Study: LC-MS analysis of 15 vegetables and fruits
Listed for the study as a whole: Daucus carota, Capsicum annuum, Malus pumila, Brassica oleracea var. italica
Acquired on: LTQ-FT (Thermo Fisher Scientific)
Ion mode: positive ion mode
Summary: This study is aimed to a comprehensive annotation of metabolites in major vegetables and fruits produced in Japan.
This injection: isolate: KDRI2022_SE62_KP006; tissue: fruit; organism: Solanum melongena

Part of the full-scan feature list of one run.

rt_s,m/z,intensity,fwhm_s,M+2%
3478,394.259,1.3e4,27,-
3482,327.216,2.1e4,49,-
3482,563.367,2.0e4,22,-
3486,379.210,2.4e4,18,-
3486,414.249,2.1e4,18,-
3486,1243.472,2.0e4,85,-
3486,455.263,1.2e4,26,-
3491,652.266,8.4e4,22,-
3491,762.431,6.9e4,53,-
3491,1017.394,4.3e4,110,-
3491,997.365,2.0e4,37,-
3491,396.220,1.6e4,18,-
3495,396.274,9.1e4,23,-
3500,398.290,6.2e4,19,-
3500,401.301,1.2e4,20,-
3504,370.258,1.2e5,30,-
3504,641.249,7.7e4,20,-
3504,352.248,5.2e4,24,-
3504,415.315,2.4e4,20,-
3504,1229.457,2.1e4,27,-
3504,359.206,1.9e4,25,-
3504,408.215,1.3e4,20,-
3509,392.160,2.7e4,25,-
3509,376.232,2.4e4,25,-
3509,611.352,2.3e4,61,-
3509,391.232,1.6e4,25,-
3509,543.344,1.1e4,38,-
3515,844.266,1.5e4,58,-
3515,866.563,1.4e4,20,-
3515,623.238,1.4e4,31,-
3520,765.450,4.4e4,36,-
3520,967.405,1.3e4,46,-
3524,602.310,1.3e5,16,-
3524,524.261,4.1e4,18,-
3524,420.222,1.9e4,27,-
3524,962.247,1.4e4,38,-
3528,1261.485,2.3e4,40,-
3528,1229.471,2.2e4,70,-
3528,307.190,2.1e4,27,-
3531,814.485,2.4e4,31,-
3531,566.231,1.8e4,99,-
3531,451.161,1.5e4,43,-
3531,447.200,1.5e4,12,-
3531,1209.426,1.4e4,50,-
3533,465.211,1.1e5,16,-
3533,500.248,1.1e5,16,-
3533,483.223,6.9e4,16,-
3533,561.353,6.6e4,38,13
3533,341.195,3.7e4,24,-
3533,521.177,2.2e4,16,-
3533,505.205,2.1e4,12,-
3536,680.328,8.8e4,27,-
3536,473.180,2.7e4,19,-
3536,679.297,1.7e4,56,-
3540,815.485,1.4e4,41,-
3540,701.264,1.3e4,47,-
3544,673.219,3.3e4,43,-
3544,614.738,3.2e4,195,-
3544,739.475,2.6e4,24,-
3544,612.644,2.6e4,144,-
3544,964.822,1.7e4,189,-
3544,399.196,1.3e4,55,-
3548,711.375,1.4e5,20,23
3548,351.214,1.4e5,24,-
3548,367.188,1.3e5,24,7
3548,674.483,1.1e5,19,-
3548,695.410,9.6e4,15,-
3548,639.446,6.3e4,15,-
3548,565.228,5.5e4,103,-
3548,621.435,4.9e4,15,-
3548,661.284,4.7e4,27,-
3548,603.425,4.7e4,15,-
3548,710.371,4.4e4,20,-
3548,681.404,4.0e4,21,-
3548,374.289,3.9e4,24,-
3548,360.275,3.3e4,24,-
3548,675.748,3.3e4,166,-
3548,750.202,3.1e4,338,-
3548,747.086,2.5e4,131,-
3548,748.639,2.3e4,29,-
3548,440.264,1.6e4,22,-
3548,649.787,1.5e4,29,-
3548,511.217,1.5e4,74,-
3548,615.790,1.3e4,169,-
3548,702.426,1.2e4,15,-
3548,225.119,1.2e4,15,-
3551,782.457,1.3e5,35,-
3551,507.186,3.4e4,25,-
3551,732.437,3.2e4,21,-
3551,781.328,1.5e4,21,-
3560,776.462,4.8e4,26,-
3560,472.245,2.9e4,20,-
3560,491.191,2.8e4,41,-
3565,552.335,4.7e4,38,-
3565,257.174,3.5e4,26,-
3571,492.201,5.5e4,25,-
3571,820.489,5.2e4,21,-
3571,325.199,1.9e4,25,-
3577,711.375,1.4e5,19,-
3577,275.200,9.3e4,23,-
3577,695.408,8.2e4,19,-
3577,864.515,6.8e4,23,-
3577,621.437,4.7e4,16,-
3577,383.151,4.6e4,23,-
3577,503.285,4.6e4,17,-
3577,213.148,4.3e4,23,-
3577,352.248,2.9e4,28,-
3577,613.710,2.5e4,19,-
3577,962.236,1.7e4,33,-
3577,480.301,1.7e4,26,-
3577,688.410,1.4e4,29,-
3577,997.355,1.4e4,28,-
3577,348.204,1.2e4,44,-
3577,494.311,1.2e4,37,-
3581,428.299,4.3e4,26,-
3581,412.253,1.2e4,189,-
3585,908.543,6.7e4,18,-
3585,732.440,2.5e4,23,-
3585,997.372,1.9e4,39,-
3588,766.463,7.0e4,27,-
3588,952.565,4.3e4,21,-
3588,323.185,2.0e4,25,-
3588,446.276,1.1e4,42,-
3592,878.451,8.4e4,17,-
3592,455.241,2.7e4,24,-
3592,716.404,2.0e4,21,-
3595,629.296,5.2e4,24,-
3595,643.276,3.4e4,17,-
3595,762.430,2.6e4,31,-
3595,687.300,2.3e4,29,-
3595,675.359,2.2e4,36,-
3595,1000.507,1.7e4,17,-
3595,721.414,1.3e4,18,-
3598,473.252,4.0e4,33,-
3598,843.095,1.8e4,33,-
3598,413.304,1.7e4,21,-
3598,719.232,1.5e4,32,-
3598,718.222,1.3e4,34,-
3602,820.490,4.3e4,22,-
3602,703.272,2.3e4,33,-
3606,402.275,3.9e4,16,-
3606,474.257,2.1e4,35,-
3606,702.392,1.2e4,14,-
3609,996.480,9.9e4,19,20
3609,865.517,2.1e4,18,-
3617,764.446,5.5e4,43,-
3620,661.284,1.5e4,38,-
3622,952.570,3.5e4,22,-
3625,379.295,2.9e4,12,-
3628,521.177,6.3e4,20,-
3628,505.204,4.6e4,20,-
3628,447.200,3.2e4,20,-
3628,235.169,1.6e4,20,-
3628,586.396,1.3e4,29,-
3628,253.180,1.3e4,18,-
3631,1017.393,4.6e4,68,20
3631,430.280,4.2e4,25,-
3631,309.206,3.1e4,64,-
3631,344.243,1.1e4,60,-
3635,291.195,1.6e4,40,-
3635,428.242,1.4e4,15,-
3640,767.467,3.1e4,30,-
3640,410.254,2.8e4,15,-
3640,864.504,1.2e4,24,-
3640,967.407,1.2e4,21,-
3644,997.369,2.0e4,50,-
3644,612.645,1.9e4,50,-
3644,999.379,1.5e4,16,-
3644,489.175,1.4e4,21,-
3646,684.354,1.7e4,32,-
3652,1015.379,6.3e4,61,-
3652,675.357,2.2e4,31,-
3652,843.267,2.1e4,94,-
3652,841.328,1.4e4,43,-
3652,1032.412,1.3e4,49,-
3656,682.342,1.2e5,32,-
3656,448.291,1.1e5,31,-
3656,687.298,1.7e4,34,-
3660,475.196,4.0e4,22,-
3660,394.259,2.5e4,23,-
3660,403.316,1.8e4,25,-
3660,703.270,1.7e4,31,-
3660,719.233,1.3e4,32,-
3663,354.263,7.1e4,25,-
3663,410.231,2.2e4,20,-
3663,417.332,1.6e4,28,-
3663,355.102,1.2e4,46,-
3666,534.319,3.2e4,18,-
3669,389.301,1.6e4,22,-
3672,375.201,1.4e4,19,-
3672,523.252,1.3e4,11,-
3674,748.638,1.7e4,29,-
3674,602.389,1.2e4,17,-
3678,493.206,1.2e5,23,-
3678,327.216,5.2e4,20,-
3682,465.211,3.5e4,17,-
3682,430.281,2.7e4,15,-
3682,570.342,2.3e4,15,-
3682,500.249,2.0e4,17,-
3682,483.222,1.5e4,14,-
